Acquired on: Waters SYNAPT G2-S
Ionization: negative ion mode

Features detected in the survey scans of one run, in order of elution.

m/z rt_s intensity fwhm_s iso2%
211.098 375 1.3e3 12 -
257.175 375 1.3e3 54 -
457.168 375 1.1e3 37 -
459.187 375 1.1e3 25 -
473.201 375 8.5e2 50 -
515.209 375 7.8e2 33 -
360.185 375 7.6e2 37 -
433.149 375 6.5e2 34 -
432.230 378 1.3e3 42 -
487.218 378 1.2e3 34 -
344.153 378 8.8e2 20 -
493.163 378 7.3e2 29 -
375.202 378 7.3e2 20 -
471.222 383 1.3e3 69 -
362.164 383 8.8e2 41 -
535.308 383 7.5e2 36 -
385.222 383 4.4e2 65 -
209.118 387 1.3e3 20 -
524.214 387 1.1e3 25 -
301.202 387 8.6e2 42 -
348.185 387 8.4e2 32 -
295.154 387 7.8e2 69 -
345.537 387 7.7e2 37 -
547.272 387 7.4e2 41 -
485.236 392 1.4e3 25 -
445.186 392 1.4e3 34 -
475.253 392 1.1e3 42 -
279.122 392 7.9e2 45 -
461.181 395 1.2e3 34 -
533.294 395 1.1e3 36 -
545.258 395 9.3e2 37 -
181.124 395 8.8e2 41 -
501.232 395 7.4e2 54 -
131.035 395 7.1e2 20 -
374.161 395 6.7e2 34 -
449.272 395 6.0e2 20 -
435.165 395 5.0e2 32 -
477.268 400 9.4e2 29 -
505.168 400 9.2e2 41 -
447.258 400 9.1e2 66 -
581.293 404 1.3e3 25 -
315.181 404 1.3e3 57 -
463.158 404 1.3e3 24 -
643.367 404 1.3e3 32 -
641.352 404 7.0e2 37 -
523.217 404 6.7e2 78 -
465.173 404 6.0e2 24 -
517.261 404 5.4e2 66 -
515.246 404 4.8e2 32 -
519.315 407 1.1e3 20 -
349.201 407 1.1e3 46 -
539.284 407 9.4e2 41 -
351.218 407 9.2e2 37 -
463.119 407 8.5e2 37 -
463.217 407 7.4e2 32 -
353.197 407 7.3e2 61 -
283.154 407 6.4e2 37 -
364.179 407 5.8e2 29 -
237.149 407 5.8e2 49 -
403.233 407 5.5e2 37 -
471.256 407 5.0e2 20 -
339.181 412 1.3e3 20 -
440.172 412 1.3e3 34 -
469.204 412 1.1e3 46 -
311.186 412 9.7e2 20 -
429.248 412 8.7e2 36 -
485.274 412 8.3e2 24 -
493.242 412 8.2e2 53 -
491.285 412 7.7e2 50 -
513.231 412 7.7e2 44 -
337.202 412 7.0e2 40 -
555.278 412 6.4e2 15 -
487.288 412 6.3e2 44 -
397.168 412 5.5e2 24 -
395.243 415 1.3e3 25 -
369.227 415 9.8e2 74 -
501.268 415 9.1e2 57 -
503.286 415 8.5e2 17 -
329.196 415 8.0e2 65 -
516.285 415 6.4e2 17 -
439.231 415 6.0e2 24 -
323.186 415 4.8e2 44 -
327.217 415 4.7e2 69 -
475.289 415 4.0e2 33 -
567.279 420 1.4e3 32 -
401.216 420 1.3e3 71 -
585.282 420 1.1e3 20 -
281.123 420 1.1e3 46 -
402.193 420 1.0e3 29 -
531.219 420 9.5e2 36 -
281.101 420 8.0e2 24 -
455.264 420 7.2e2 45 -
427.232 420 6.9e2 61 -
241.144 424 1.2e3 32 -
341.196 424 9.0e2 65 -
431.264 424 8.2e2 29 -
441.248 424 8.0e2 54 -
417.246 424 6.3e2 33 -
239.902 424 6.0e2 57 -
400.180 424 5.6e2 32 -
503.279 424 5.5e2 20 -
245.066 429 1.3e3 24 -
419.263 429 1.3e3 12 -
433.242 429 1.3e3 37 -
543.279 429 7.7e2 32 -
525.204 429 7.0e2 29 -
283.191 429 6.3e2 49 -
371.243 429 5.1e2 28 -
287.186 429 3.5e2 20 -
489.232 432 1.1e3 57 -
443.263 432 8.5e2 33 -
225.059 432 7.8e2 20 -
313.202 432 6.6e2 40 -
151.923 432 3.6e2 33 -
457.241 436 1.0e3 49 -
304.158 436 8.8e2 25 -
503.320 436 8.7e2 45 -
357.191 436 6.8e2 20 -
146.961 436 4.6e2 40 -
345.536 436 3.6e2 48 -
287.127 436 2.3e2 25 -
459.259 441 8.7e2 20 -
481.277 441 5.9e2 45 -
489.212 441 5.2e2 37 -
321.168 441 4.8e2 15 -
445.278 441 4.8e2 32 -
307.154 444 1.0e3 37 -
433.278 444 8.5e2 12 -
311.186 444 6.8e2 21 -
309.206 444 6.4e2 17 -
275.126 444 5.4e2 28 -
269.175 449 1.4e3 25 -
281.175 449 8.2e2 25 -
351.180 449 7.2e2 77 -
187.134 449 4.1e2 25 -
289.621 452 1.4e3 28 -
209.154 452 1.3e3 25 -
371.206 452 6.8e2 25 -
335.186 452 4.4e2 20 -
285.207 457 1.0e3 36 -
225.068 457 8.7e2 33 -
289.617 457 6.9e2 36 -
385.187 457 6.9e2 16 -
118.926 457 5.6e2 76 -
195.913 457 2.6e2 28 -
279.613 461 1.3e3 25 -
373.185 461 1.2e3 20 -
469.279 461 9.2e2 33 -
257.175 461 9.0e2 16 -
600.225 461 5.7e2 53 -
359.206 461 5.0e2 36 -
483.294 461 3.6e2 33 -
459.295 461 3.5e2 36 -
393.170 464 1.2e3 36 -
793.378 469 7.2e2 16 -
216.853 469 3.2e2 28 -
199.850 469 1.8e2 32 -
441.252 472 1.1e3 16 -
423.237 472 2.8e2 53 -
385.220 477 1.1e3 20 -
475.290 477 3.1e2 25 -
485.275 480 7.7e2 20 -
174.864 480 3.0e2 76 -
479.227 485 1.0e3 25 -
395.248 485 3.8e2 28 -
241.180 485 3.1e2 36 -
489.277 489 3.7e2 25 -
529.303 492 6.2e2 20 -
240.910 492 4.0e2 104 -
187.942 497 2.4e2 56 -
196.921 497 1.8e2 15 -
184.915 497 1.7e2 36 -
343.249 500 1.3e3 16 -
315.253 500 8.6e2 16 -
243.197 500 8.0e2 33 -
295.137 500 6.2e2 16 -
150.915 500 5.0e2 112 -
311.222 500 4.7e2 20 -
411.235 500 3.6e2 20 -
260.916 500 2.5e2 71 -
271.063 505 1.3e3 21 -
266.150 505 4.2e2 96 -
118.932 505 3.5e2 40 -
225.070 505 2.8e2 64 -
194.924 505 2.0e2 68 -
144.045 505 1.6e2 28 -
473.281 508 6.2e2 40 -
104.954 508 2.3e2 23 -
672.854 508 2.0e2 36 -
231.931 508 1.7e2 71 -
271.227 513 9.5e2 15 -
251.133 513 7.0e2 20 -
255.196 513 4.9e2 28 -
287.223 513 2.3e2 20 -
256.845 513 2.2e2 48 -
309.174 517 6.7e2 84 -
269.214 517 4.4e2 33 -
544.265 520 1.5e3 28 -
279.612 520 2.4e2 23 -
132.902 520 1.7e2 33 -
311.168 525 1.2e3 93 -
313.237 525 1.0e3 25 -
148.920 525 1.7e2 28 -
243.196 528 1.0e3 21 -
343.248 528 9.6e2 16 -
301.237 533 2.1e2 25 -
257.211 536 8.2e2 28 -
269.211 536 6.7e2 41 -
295.227 536 3.9e2 65 -
398.885 536 2.9e2 109 -
439.270 536 2.2e2 65 -
327.254 541 5.0e2 15 -
264.159 545 1.4e3 12 -
283.227 545 5.2e2 43 -
328.902 545 5.1e2 52 -
213.013 545 3.4e2 71 -
187.941 545 2.7e2 40 -
165.042 545 2.5e2 28 -
464.308 545 2.4e2 16 -
365.232 548 5.6e2 48 -
279.162 548 3.4e2 80 -
824.796 548 3.3e2 48 -
411.239 548 3.0e2 20 -
342.198 548 2.5e2 28 -
351.217 548 2.2e2 28 -
330.898 553 3.2e2 72 -
407.186 556 7.8e2 53 -
146.939 556 5.7e2 137 -
410.856 556 4.9e2 41 -
192.929 556 4.5e2 117 -
146.923 556 3.1e2 129 -
778.718 556 1.5e2 25 -
285.242 561 8.2e2 17 -
619.284 561 5.0e2 20 -
353.199 561 4.9e2 20 -
321.209 561 3.7e2 65 -
190.928 565 8.9e2 81 -
326.902 565 8.7e2 57 -
258.915 565 6.3e2 45 -
100.925 565 5.6e2 20 -
562.807 565 5.0e2 53 -
341.205 565 4.8e2 48 -
614.822 565 3.7e2 40 -
159.893 565 2.4e2 68 -
138.910 565 2.0e2 73 -
410.859 569 9.6e2 60 -
177.902 569 5.1e2 60 -
630.792 569 4.9e2 57 -
840.699 569 4.8e2 37 -
102.948 569 4.4e2 41 -
656.883 569 4.3e2 57 -
808.823 569 3.6e2 57 -
183.012 569 3.4e2 65 -
798.799 569 3.4e2 65 -
181.992 569 3.3e2 124 -
690.753 569 2.7e2 25 -
191.019 569 2.4e2 28 -
596.840 569 2.1e2 37 -
830.656 569 1.8e2 60 -
808.737 569 1.6e2 28 -
342.872 573 1.3e3 56 -
206.897 573 1.0e3 73 -
216.853 573 1.0e3 32 -
377.271 573 8.9e2 65 -
394.889 573 8.7e2 53 -
213.015 573 6.5e2 60 -
396.889 573 5.9e2 125 -
199.850 573 5.6e2 40 -
662.827 573 5.2e2 45 -
102.932 573 4.6e2 128 -
546.832 573 4.6e2 64 -
154.947 573 4.6e2 68 -
462.874 573 4.3e2 37 -
294.829 573 3.9e2 80 -
834.755 573 3.6e2 24 -
730.731 573 3.6e2 45 -
416.872 573 3.5e2 53 -
384.859 573 3.4e2 45 -
309.152 573 3.2e2 72 -
150.916 573 2.7e2 40 -
688.752 573 2.6e2 48 -
348.817 573 2.5e2 61 -
250.963 573 2.5e2 28 -
774.710 573 2.4e2 37 -
426.832 576 7.1e2 61 -
358.845 576 6.7e2 80 -
256.845 576 5.3e2 45 -
104.954 576 5.2e2 177 -
395.244 576 5.1e2 24 -
195.906 576 4.9e2 48 -
442.805 576 4.0e2 85 -
316.873 576 3.7e2 48 -
176.895 576 3.5e2 116 -
187.097 576 3.5e2 96 -
332.843 576 3.4e2 48 -
578.867 576 3.4e2 53 -
491.356 576 3.0e2 76 -
746.700 576 2.7e2 81 -
784.726 576 2.4e2 80 -
606.865 576 2.1e2 28 -
294.180 576 2.1e2 45 -
588.894 581 8.6e2 60 -
114.934 581 8.4e2 48 -
374.905 581 7.4e2 117 -
678.801 581 6.7e2 20 -
746.785 581 5.5e2 76 -
766.765 581 4.4e2 64 -
682.806 581 4.2e2 50 -
307.157 581 3.9e2 28 -
646.854 581 3.3e2 70 -
128.035 581 2.7e2 73 -
694.761 581 2.5e2 40 -
300.810 581 2.4e2 37 -
254.925 581 2.2e2 33 -
118.927 585 9.2e2 65 -
290.858 585 5.6e2 81 -
782.740 585 5.2e2 65 -
698.780 585 5.1e2 48 -
730.813 585 4.8e2 37 -
824.717 585 3.8e2 32 -
772.712 585 3.6e2 65 -
798.720 585 3.5e2 104 -
621.845 585 2.8e2 84 -
762.674 585 2.5e2 17 -
847.681 585 2.2e2 48 -
238.835 589 1.3e3 53 -
222.840 589 1.0e3 53 -
264.856 589 5.4e2 28 -
510.879 589 5.0e2 45 -
308.916 589 5.0e2 63 -
798.710 589 4.2e2 60 -
842.698 589 3.1e2 25 -
254.809 589 2.1e2 40 -
306.822 593 8.3e2 56 -
494.820 593 6.6e2 52 -
212.910 593 5.9e2 128 -
538.881 593 3.2e2 40 -
184.915 593 3.1e2 69 -
322.796 593 2.6e2 41 -
484.788 593 2.5e2 33 -
296.888 593 2.2e2 23 -
409.310 593 2.0e2 69 -
442.893 598 5.2e2 61 -
510.790 598 4.1e2 53 -
280.897 598 3.5e2 32 -
614.818 598 3.0e2 68 -
820.694 598 2.6e2 28 -
198.865 598 2.5e2 69 -
704.805 601 7.2e2 63 -
478.845 601 6.4e2 57 -
432.193 601 5.5e2 52 -
714.753 601 5.4e2 68 -
433.188 601 4.9e2 63 -
432.845 601 4.1e2 68 -
578.778 601 4.0e2 63 -
646.764 601 3.7e2 65 -
680.799 601 3.7e2 56 -
442.800 601 3.0e2 35 -
146.921 601 2.5e2 60 -
444.890 601 1.9e2 28 -
171.947 605 2.1e2 28 -
137.892 605 1.5e2 35 -
101.934 609 8.7e2 141 -
128.928 609 7.5e2 160 -
244.976 609 4.9e2 16 -
312.835 609 4.7e2 72 -
299.258 609 3.3e2 28 -
326.187 609 2.8e2 48 -
114.990 609 1.7e2 28 -
848.722 613 3.3e2 43 -
228.902 613 2.7e2 45 -
360.974 613 2.6e2 96 -
763.762 613 1.6e2 28 -
134.865 613 1.4e2 28 -
333.134 618 1.1e3 28 -
500.836 618 6.8e2 20 -
365.139 618 6.5e2 28 -
788.770 618 6.1e2 32 -
510.793 618 3.5e2 56 -
622.846 618 2.9e2 25 -
526.766 618 2.7e2 32 -
397.228 618 2.4e2 36 -
770.704 618 2.0e2 48 -
814.776 621 3.4e2 65 -
730.723 621 3.2e2 72 -
118.933 621 2.2e2 20 -
568.833 626 6.0e2 28 -
201.859 626 4.6e2 89 -
584.793 626 4.5e2 40 -
654.793 626 3.7e2 28 -
836.689 626 3.1e2 33 -
538.876 626 3.0e2 36 -
754.728 626 3.0e2 71 -
668.774 626 2.1e2 64 -
233.155 626 1.6e2 28 -
834.746 629 2.6e2 43 -
275.884 629 2.1e2 32 -
132.868 629 2.0e2 32 -
296.871 633 3.8e2 51 -
816.777 633 3.7e2 40 -
